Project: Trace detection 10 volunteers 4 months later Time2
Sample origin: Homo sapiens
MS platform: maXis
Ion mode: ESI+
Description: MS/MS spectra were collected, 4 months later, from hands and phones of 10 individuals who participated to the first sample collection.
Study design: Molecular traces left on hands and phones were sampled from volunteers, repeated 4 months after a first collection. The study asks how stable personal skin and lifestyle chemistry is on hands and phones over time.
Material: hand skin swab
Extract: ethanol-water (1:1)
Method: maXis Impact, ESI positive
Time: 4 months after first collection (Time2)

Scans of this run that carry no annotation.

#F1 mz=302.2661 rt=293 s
97.065 42
105.071 36
123.074 44
155.105 36
159.053 35
186.074 38
200.211 32
233.057 37
249.225 33
266.248 100
267.252 45
268.077 33
278.111 34
284.263 40

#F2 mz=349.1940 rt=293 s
95.050 13
109.106 13
123.043 17
131.092 15
181.131 13
209.151 13
245.068 20
291.165 13
298.750 13
303.145 13
305.680 14
309.159 13
338.150 14
349.198 100

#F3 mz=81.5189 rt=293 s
78.989 18
79.017 100
79.218 11
79.519 21
79.955 10

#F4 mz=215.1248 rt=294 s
85.032 31
85.098 23
95.085 52
97.989 32
105.054 100
124.063 57
133.926 31
167.061 50
170.022 46
171.002 35
179.122 39
184.089 42
199.139 41
212.138 52

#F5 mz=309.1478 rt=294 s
107.043 54
123.081 33
132.055 30
142.938 96
153.091 35
155.996 37
170.068 29
206.154 32
211.115 30
227.061 30
235.106 30
238.112 31
307.188 30
309.150 100

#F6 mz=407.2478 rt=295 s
89.061 25
101.059 24
105.055 25
139.049 42
175.088 28
180.106 32
201.977 25
237.084 25
251.204 26
254.153 28
263.166 24
295.217 24
365.126 26
407.250 100

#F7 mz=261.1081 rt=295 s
77.075 29
95.099 37
136.111 32
138.034 31
139.116 30
180.085 32
202.130 26
217.073 36
219.088 54
219.107 25
226.070 29
233.072 25
234.082 32
235.089 100

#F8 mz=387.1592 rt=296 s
136.920 46
154.928 29
172.941 25
305.108 35
323.123 31
341.130 100
342.139 26
343.128 19
343.167 14
344.156 19
353.235 20
359.141 31
364.147 26
366.178 22

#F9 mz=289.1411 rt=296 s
97.065 51
99.085 55
106.104 37
107.075 39
109.066 39
109.099 40
120.955 100
161.138 37
170.861 44
187.115 38
217.135 47
235.209 38
244.179 37
273.151 37

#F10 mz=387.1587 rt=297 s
117.064 20
136.920 50
190.953 23
210.887 27
243.166 32
292.093 23
305.110 66
323.121 63
324.114 32
341.130 100
343.128 20
359.139 68
371.226 34
377.152 29

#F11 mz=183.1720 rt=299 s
81.070 92
81.083 35
83.085 36
85.099 100
95.090 48
99.044 47
109.102 75
113.967 40
123.079 42
123.118 95
124.079 44
141.959 38
165.152 47
165.172 54

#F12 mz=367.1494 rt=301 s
85.065 5
95.087 4
96.087 5
114.092 4
135.115 6
166.974 27
183.173 10
184.176 11
185.184 4
245.144 11
347.182 4
348.249 4
365.195 5
367.152 100

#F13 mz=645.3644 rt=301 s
95.085 6
97.102 3
99.116 4
109.099 8
110.103 3
123.114 5
165.163 4
183.174 100
184.177 13
301.285 4
305.181 11
323.188 27

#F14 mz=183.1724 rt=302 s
81.071 35
83.085 30
85.100 51
95.085 74
97.965 29
109.098 29
113.091 28
123.116 31
123.140 34
143.956 61
165.093 29
165.162 55
181.090 33
183.171 100

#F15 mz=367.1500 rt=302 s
166.972 15
167.108 4
183.177 7
184.180 7
210.125 4
220.101 3
245.148 10
331.286 4
339.153 4
348.256 7
357.162 4
365.142 4
365.186 4
367.153 100

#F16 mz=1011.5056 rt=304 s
367.153 100
368.154 16
369.152 8
689.335 16
690.332 6
691.336 3

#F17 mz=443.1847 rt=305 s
160.955 25
178.966 18
196.977 14
214.991 11
239.131 35
257.141 28
258.147 11
275.151 40
361.133 45
379.146 100
380.152 24
381.146 12
397.156 32
398.158 19

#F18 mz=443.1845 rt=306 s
160.958 13
178.968 18
196.976 9
214.988 9
239.133 19
257.140 30
275.150 28
276.152 8
293.155 6
361.136 25
379.146 100
380.153 21
381.144 13
397.158 21

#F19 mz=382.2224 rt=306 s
109.104 100
121.099 34
123.081 34
155.097 38
179.111 40
183.170 83
218.107 34
227.163 51
232.996 43
248.141 34
287.229 40
293.158 38
363.152 36
380.251 40

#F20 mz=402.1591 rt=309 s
129.055 29
163.001 22
178.969 40
196.975 21
201.113 54
214.986 18
239.129 20
257.139 18
275.152 29
329.151 20
345.163 23
379.145 100
380.142 26
397.156 50

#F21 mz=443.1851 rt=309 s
160.958 11
178.968 12
196.977 8
214.990 11
239.132 21
240.136 12
257.140 31
275.152 36
276.154 10
361.136 26
379.146 100
380.149 20
381.142 8
397.154 31

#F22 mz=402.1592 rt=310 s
101.055 12
129.053 25
160.957 21
163.007 19
178.966 22
201.117 21
239.131 26
257.141 28
277.186 15
345.168 27
361.133 21
379.144 100
380.146 25
397.158 52

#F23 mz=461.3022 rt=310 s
85.919 7
239.138 13
255.074 8
257.107 10
316.139 11
355.129 11
361.140 8
395.139 13
415.127 11
420.180 10
422.134 7
438.147 12
459.304 10
461.306 100

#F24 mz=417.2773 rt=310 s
95.089 7
109.097 8
111.086 9
164.948 8
167.112 9
177.111 8
197.156 7
201.070 8
221.139 7
237.127 8
288.049 8
401.221 8
414.142 8
417.280 100

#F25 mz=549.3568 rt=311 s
110.100 10
136.114 10
165.093 10
203.107 11
211.159 11
221.112 9
232.155 10
289.177 18
363.224 11
367.149 13
528.001 11
536.605 10
547.330 24
549.362 100

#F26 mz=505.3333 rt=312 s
99.080 16
124.077 15
163.001 14
171.119 16
221.141 18
281.236 15
305.033 17
317.173 18
337.239 14
444.263 23
503.292 38
503.324 18
503.368 15
505.332 100

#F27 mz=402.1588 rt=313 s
95.089 16
160.957 43
167.112 18
178.968 38
214.987 34
239.131 60
257.141 26
275.151 27
345.166 18
361.131 42
379.144 100
380.148 33
381.143 27
397.158 47

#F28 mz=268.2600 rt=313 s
83.087 2
95.082 5
98.985 2
109.099 3
111.111 2
133.066 2
199.069 2
203.176 2
205.143 2
211.204 4
214.142 2
246.095 2
249.161 3
268.263 100

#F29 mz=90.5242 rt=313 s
79.018 46
79.083 21
88.001 29
88.022 100
89.001 35

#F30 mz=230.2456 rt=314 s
98.862 5
109.099 5
135.117 4
175.109 6
188.932 4
212.187 7
212.230 10
212.271 6
213.191 5
213.239 5
227.284 2
230.247 100
